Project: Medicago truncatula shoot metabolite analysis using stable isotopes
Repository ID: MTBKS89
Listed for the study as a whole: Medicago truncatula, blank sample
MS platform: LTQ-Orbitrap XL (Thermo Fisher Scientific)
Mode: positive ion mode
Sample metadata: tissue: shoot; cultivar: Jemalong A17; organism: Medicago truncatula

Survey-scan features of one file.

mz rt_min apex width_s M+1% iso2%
131.049 15.43 2.6e5 7 - -
369.113 15.43 2.4e5 9 16 -
515.219 15.43 2.4e5 7 47 -
120.078 15.43 1.9e5 7 - -
462.234 15.43 1.8e5 11 26 -
556.364 15.43 1.7e5 11 29 -
353.148 15.43 1.3e5 7 - -
485.214 15.43 1.3e5 12 25 -
166.335 15.43 1.3e5 5 - -
188.068 15.43 1.1e5 9 - -
107.049 15.43 1.0e5 11 - -
432.223 15.43 9.8e4 9 - -
345.070 15.46 1.9e5 12 14 -
454.172 15.46 1.1e5 12 20 -
482.160 15.46 1.0e5 9 - -
520.230 15.49 3.2e5 9 28 -
547.251 15.49 2.3e5 9 - -
404.153 15.49 1.9e5 7 - -
498.129 15.49 1.4e5 10 33 -
203.139 15.49 1.3e5 18 - -
133.061 15.52 5.3e5 33 - -
382.172 15.52 3.3e5 7 - -
456.144 15.52 1.8e5 9 24 -
295.129 15.52 1.3e5 9 - -
176.034 15.52 1.1e5 9 - -
333.059 15.52 9.7e4 10 - -
340.161 15.54 4.2e5 7 14 -
277.092 15.54 3.6e5 9 11 -
187.542 15.54 3.4e5 10 16 -
231.050 15.54 2.6e5 10 - -
377.133 15.54 1.8e5 10 21 -
611.181 15.54 1.8e5 9 30 -
606.225 15.54 1.7e5 7 - -
379.055 15.54 1.5e5 10 12 -
127.039 15.54 1.4e5 12 - -
334.150 15.54 1.2e5 9 - -
333.050 15.54 1.1e5 10 - -
627.146 15.54 9.6e4 7 - -
342.213 15.57 1.9e5 10 17 -
314.181 15.57 9.9e4 18 - -
